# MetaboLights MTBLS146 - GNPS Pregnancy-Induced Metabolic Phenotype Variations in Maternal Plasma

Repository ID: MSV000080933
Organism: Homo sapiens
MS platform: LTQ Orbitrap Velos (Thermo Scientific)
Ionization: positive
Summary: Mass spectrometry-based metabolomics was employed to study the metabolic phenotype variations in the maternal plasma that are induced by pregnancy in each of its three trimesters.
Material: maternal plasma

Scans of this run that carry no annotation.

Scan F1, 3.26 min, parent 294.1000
132.087 -- 17; 133.117 -- 9; 160.068 -- 100; 161.072 -- 69; 247.118 -- 6; 248.137 -- 10

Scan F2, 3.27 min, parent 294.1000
132.102 -- 19; 133.106 -- 9; 160.099 -- 100; 161.079 -- 78; 247.146 -- 6; 248.154 -- 12

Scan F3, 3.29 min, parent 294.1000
86.078 -- 1; 132.068 -- 18; 133.067 -- 9; 160.061 -- 100; 161.036 -- 73; 247.092 -- 6; 248.137 -- 11

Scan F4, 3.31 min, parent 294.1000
132.081 -- 18; 133.120 -- 9; 160.097 -- 100; 161.072 -- 69; 247.141 -- 6; 248.150 -- 11

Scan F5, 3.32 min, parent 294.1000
132.138 -- 18; 133.119 -- 9; 160.104 -- 100; 161.113 -- 80; 247.194 -- 6; 248.178 -- 12

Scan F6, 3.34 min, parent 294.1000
132.114 -- 18; 133.119 -- 11; 160.086 -- 100; 161.064 -- 77; 247.155 -- 6; 248.137 -- 10

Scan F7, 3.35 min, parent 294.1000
132.124 -- 18; 133.119 -- 11; 160.113 -- 100; 161.078 -- 75; 247.149 -- 6; 248.158 -- 13

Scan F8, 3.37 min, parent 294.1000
86.055 -- 1; 132.088 -- 20; 133.107 -- 10; 160.093 -- 100; 161.057 -- 81; 247.139 -- 6; 248.154 -- 10

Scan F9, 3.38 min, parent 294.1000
132.109 -- 19; 133.098 -- 10; 160.091 -- 100; 161.073 -- 74; 247.138 -- 5; 248.148 -- 11

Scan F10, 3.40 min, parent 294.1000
132.089 -- 18; 133.091 -- 7; 160.073 -- 100; 161.053 -- 59; 247.124 -- 7; 248.112 -- 9

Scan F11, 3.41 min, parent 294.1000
86.118 -- 1; 132.081 -- 17; 133.081 -- 9; 160.048 -- 100; 161.058 -- 67; 247.125 -- 7; 248.134 -- 9

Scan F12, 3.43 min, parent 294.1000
132.099 -- 18; 133.122 -- 9; 160.089 -- 100; 161.082 -- 72; 247.162 -- 6; 248.143 -- 13

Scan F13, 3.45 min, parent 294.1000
132.133 -- 19; 133.108 -- 7; 160.112 -- 100; 161.066 -- 59; 247.140 -- 6; 248.176 -- 9

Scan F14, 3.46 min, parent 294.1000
86.115 -- 1; 132.104 -- 19; 133.118 -- 11; 160.089 -- 100; 161.067 -- 81; 247.162 -- 6; 248.110 -- 11

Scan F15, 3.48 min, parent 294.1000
132.116 -- 17; 133.117 -- 7; 160.100 -- 100; 161.082 -- 56; 247.159 -- 6; 248.185 -- 8

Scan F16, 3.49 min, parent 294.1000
132.091 -- 20; 133.068 -- 12; 160.051 -- 100; 161.068 -- 90; 247.111 -- 6; 248.129 -- 14

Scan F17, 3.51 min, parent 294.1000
132.095 -- 18; 133.105 -- 9; 160.069 -- 100; 161.061 -- 61; 247.152 -- 7; 248.116 -- 9

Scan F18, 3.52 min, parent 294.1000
86.086 -- 1; 132.113 -- 17; 133.105 -- 10; 160.082 -- 100; 161.062 -- 76; 247.127 -- 5; 248.151 -- 13

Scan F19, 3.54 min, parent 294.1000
132.072 -- 18; 133.070 -- 10; 160.085 -- 100; 161.055 -- 77; 247.100 -- 6; 248.172 -- 12

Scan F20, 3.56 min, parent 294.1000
132.116 -- 19; 133.102 -- 9; 160.044 -- 100; 161.055 -- 70; 247.114 -- 6; 248.172 -- 10

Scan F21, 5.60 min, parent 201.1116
101.059 -- 4; 111.080 -- 30; 129.038 -- 100; 147.080 -- 8; 153.136 -- 2; 155.036 -- 2; 157.152 -- 2; 165.089 -- 3; 169.042 -- 3; 183.084 -- 99

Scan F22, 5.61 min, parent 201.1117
101.093 -- 5; 111.093 -- 28; 129.067 -- 95; 147.057 -- 7; 153.168 -- 2; 155.108 -- 2; 165.174 -- 3; 169.025 -- 2; 173.074 -- 1; 183.100 -- 100

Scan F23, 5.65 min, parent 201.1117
101.125 -- 4; 111.078 -- 27; 129.100 -- 97; 147.109 -- 7; 153.144 -- 1; 155.080 -- 2; 165.142 -- 2; 169.162 -- 3; 173.122 -- 2; 183.107 -- 100

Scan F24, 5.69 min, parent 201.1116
101.098 -- 4; 111.065 -- 29; 129.074 -- 100; 147.089 -- 7; 153.125 -- 2; 155.104 -- 3; 165.205 -- 2; 169.036 -- 3; 173.159 -- 2; 183.121 -- 98

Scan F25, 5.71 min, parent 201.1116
101.128 -- 4; 111.066 -- 29; 129.086 -- 100; 147.066 -- 8; 153.069 -- 2; 155.096 -- 2; 157.074 -- 2; 165.143 -- 3; 169.025 -- 3; 183.086 -- 98

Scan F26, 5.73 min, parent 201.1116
101.133 -- 4; 111.098 -- 30; 129.085 -- 99; 147.065 -- 7; 153.159 -- 2; 155.059 -- 2; 165.136 -- 2; 169.083 -- 2; 173.101 -- 2; 183.130 -- 100

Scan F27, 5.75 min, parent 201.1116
101.134 -- 4; 111.100 -- 28; 129.090 -- 100; 147.070 -- 6; 153.185 -- 2; 155.092 -- 2; 165.153 -- 2; 169.086 -- 2; 173.070 -- 1; 183.087 -- 95

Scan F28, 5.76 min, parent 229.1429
71.051 -- 2; 83.099 -- 6; 111.064 -- 5; 129.101 -- 38; 141.082 -- 5; 142.077 -- 8; 147.080 -- 46; 183.072 -- 1; 193.112 -- 13; 211.137 -- 100

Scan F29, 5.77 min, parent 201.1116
111.090 -- 31; 129.064 -- 98; 147.071 -- 9; 153.139 -- 2; 154.960 -- 2; 157.050 -- 2; 165.085 -- 3; 169.035 -- 3; 173.085 -- 1; 183.110 -- 100

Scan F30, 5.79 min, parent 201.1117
101.122 -- 5; 111.126 -- 29; 129.101 -- 94; 147.076 -- 7; 155.144 -- 3; 157.095 -- 2; 165.144 -- 3; 169.068 -- 3; 173.211 -- 2; 183.130 -- 100

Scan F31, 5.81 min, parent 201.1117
111.096 -- 29; 129.070 -- 100; 147.082 -- 8; 153.072 -- 2; 155.061 -- 2; 157.019 -- 1; 165.084 -- 3; 169.045 -- 2; 173.111 -- 2; 183.098 -- 98

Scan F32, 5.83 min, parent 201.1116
101.137 -- 3; 111.077 -- 29; 129.086 -- 100; 147.072 -- 7; 153.139 -- 2; 155.153 -- 3; 165.095 -- 3; 168.964 -- 3; 173.185 -- 2; 183.110 -- 96

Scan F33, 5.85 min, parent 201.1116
101.131 -- 4; 111.099 -- 30; 129.083 -- 100; 147.189 -- 6; 153.199 -- 2; 155.089 -- 2; 165.122 -- 2; 169.099 -- 2; 173.130 -- 2; 183.160 -- 100

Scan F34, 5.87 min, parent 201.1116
101.105 -- 4; 111.077 -- 30; 129.058 -- 100; 147.041 -- 8; 153.103 -- 2; 155.056 -- 2; 157.095 -- 1; 165.143 -- 3; 169.094 -- 2; 183.085 -- 100

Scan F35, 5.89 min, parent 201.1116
101.098 -- 3; 111.092 -- 28; 129.054 -- 100; 147.058 -- 7; 153.081 -- 2; 155.006 -- 3; 165.107 -- 2; 169.033 -- 3; 173.102 -- 2; 183.085 -- 97

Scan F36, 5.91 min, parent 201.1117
101.089 -- 5; 111.065 -- 30; 129.061 -- 100; 147.038 -- 7; 153.072 -- 2; 155.123 -- 3; 165.070 -- 2; 169.095 -- 2; 173.154 -- 2; 183.041 -- 96

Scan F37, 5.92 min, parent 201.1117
101.071 -- 4; 111.065 -- 30; 129.077 -- 98; 147.033 -- 8; 153.117 -- 3; 155.049 -- 2; 157.069 -- 2; 165.156 -- 1; 169.019 -- 2; 183.079 -- 100

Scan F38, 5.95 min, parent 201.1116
111.122 -- 28; 129.079 -- 100; 147.044 -- 7; 153.143 -- 2; 155.060 -- 2; 157.150 -- 2; 165.098 -- 3; 169.148 -- 3; 173.113 -- 2; 183.115 -- 98

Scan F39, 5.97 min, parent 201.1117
111.074 -- 27; 119.106 -- 2; 129.070 -- 100; 147.130 -- 8; 153.120 -- 2; 155.088 -- 2; 165.092 -- 3; 169.058 -- 2; 173.221 -- 2; 183.088 -- 97

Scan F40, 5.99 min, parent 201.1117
101.081 -- 4; 111.103 -- 33; 129.051 -- 100; 147.082 -- 8; 153.105 -- 2; 155.022 -- 2; 165.123 -- 2; 169.094 -- 2; 173.160 -- 2; 183.078 -- 98

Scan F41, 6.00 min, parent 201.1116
101.141 -- 4; 111.115 -- 29; 129.066 -- 98; 147.140 -- 6; 153.177 -- 2; 155.066 -- 2; 165.172 -- 3; 169.093 -- 3; 173.218 -- 1; 183.139 -- 100

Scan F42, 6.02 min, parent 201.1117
111.062 -- 28; 129.030 -- 97; 147.046 -- 8; 153.100 -- 2; 155.001 -- 2; 165.143 -- 2; 169.029 -- 2; 173.077 -- 2; 183.067 -- 100

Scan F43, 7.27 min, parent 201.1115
111.074 -- 32; 129.096 -- 98; 147.084 -- 7; 153.183 -- 2; 155.025 -- 3; 159.091 -- 1; 165.117 -- 3; 169.030 -- 2; 173.080 -- 1; 183.102 -- 100

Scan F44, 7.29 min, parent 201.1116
101.128 -- 4; 111.059 -- 27; 129.051 -- 100; 147.070 -- 8; 153.086 -- 3; 155.005 -- 4; 165.158 -- 2; 169.078 -- 2; 173.192 -- 2; 183.070 -- 98

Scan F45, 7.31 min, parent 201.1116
101.130 -- 4; 111.100 -- 28; 129.061 -- 100; 147.075 -- 6; 155.064 -- 4; 157.072 -- 1; 165.134 -- 3; 169.095 -- 2; 173.166 -- 1; 183.086 -- 98

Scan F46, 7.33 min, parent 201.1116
101.109 -- 4; 111.066 -- 28; 129.059 -- 98; 147.031 -- 7; 153.078 -- 2; 155.023 -- 3; 165.076 -- 2; 169.015 -- 2; 173.161 -- 2; 183.091 -- 100

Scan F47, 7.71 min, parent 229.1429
71.075 -- 2; 111.100 -- 6; 129.102 -- 41; 141.107 -- 5; 142.098 -- 2; 147.074 -- 48; 183.045 -- 2; 193.110 -- 12; 197.181 -- 2; 211.110 -- 100

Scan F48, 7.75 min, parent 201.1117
101.074 -- 4; 111.072 -- 29; 129.048 -- 100; 147.056 -- 6; 155.038 -- 6; 157.046 -- 3; 165.078 -- 2; 169.061 -- 4; 173.179 -- 2; 183.089 -- 100

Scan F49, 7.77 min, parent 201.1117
101.082 -- 4; 111.073 -- 31; 129.065 -- 100; 147.039 -- 6; 153.104 -- 2; 155.008 -- 5; 165.070 -- 3; 169.012 -- 4; 170.996 -- 2; 183.073 -- 98

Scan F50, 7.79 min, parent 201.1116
101.109 -- 4; 111.104 -- 30; 129.053 -- 97; 147.081 -- 7; 155.046 -- 4; 165.171 -- 3; 169.029 -- 3; 171.056 -- 3; 173.105 -- 2; 183.103 -- 100

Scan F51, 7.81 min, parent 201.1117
101.072 -- 4; 111.069 -- 32; 129.043 -- 95; 147.062 -- 6; 153.021 -- 2; 155.013 -- 6; 164.994 -- 2; 169.010 -- 5; 170.963 -- 2; 183.067 -- 100

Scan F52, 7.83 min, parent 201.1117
111.110 -- 28; 129.106 -- 95; 147.101 -- 8; 153.125 -- 2; 155.183 -- 5; 165.142 -- 3; 169.054 -- 5; 171.017 -- 2; 173.150 -- 2; 183.106 -- 100

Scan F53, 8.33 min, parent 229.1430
111.094 -- 8; 129.103 -- 37; 141.102 -- 5; 145.023 -- 4; 147.071 -- 44; 185.085 -- 5; 193.122 -- 12; 197.019 -- 3; 199.062 -- 7; 211.111 -- 100

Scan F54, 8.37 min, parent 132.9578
86.123 -- 26; 87.085 -- 27; 88.037 -- 9; 88.990 -- 100; 90.109 -- 7; 91.058 -- 4; 97.056 -- 3; 101.040 -- 56; 105.109 -- 14; 115.121 -- 10

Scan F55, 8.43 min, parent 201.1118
101.063 -- 5; 111.052 -- 28; 129.028 -- 88; 147.036 -- 7; 154.998 -- 19; 157.025 -- 3; 168.972 -- 6; 171.009 -- 6; 173.028 -- 3; 183.049 -- 100

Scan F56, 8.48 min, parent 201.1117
111.096 -- 30; 129.101 -- 87; 147.094 -- 7; 155.050 -- 22; 157.114 -- 3; 165.120 -- 2; 169.042 -- 6; 171.050 -- 8; 173.120 -- 3; 183.127 -- 100

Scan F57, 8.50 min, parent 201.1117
111.059 -- 27; 129.050 -- 91; 147.032 -- 7; 153.155 -- 2; 155.010 -- 24; 157.052 -- 3; 169.029 -- 6; 171.004 -- 9; 173.058 -- 4; 183.090 -- 100

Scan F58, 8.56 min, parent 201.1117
101.100 -- 3; 111.104 -- 30; 129.052 -- 85; 147.054 -- 7; 155.033 -- 22; 157.030 -- 3; 169.045 -- 7; 171.002 -- 9; 173.022 -- 4; 183.095 -- 100

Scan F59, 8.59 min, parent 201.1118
111.096 -- 27; 129.071 -- 86; 147.097 -- 6; 155.044 -- 21; 157.160 -- 3; 165.184 -- 2; 169.033 -- 6; 171.017 -- 8; 173.159 -- 4; 183.115 -- 100

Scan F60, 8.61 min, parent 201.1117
101.041 -- 4; 111.089 -- 26; 129.029 -- 87; 147.063 -- 6; 155.022 -- 20; 165.110 -- 3; 169.083 -- 5; 171.033 -- 8; 173.050 -- 4; 183.092 -- 100
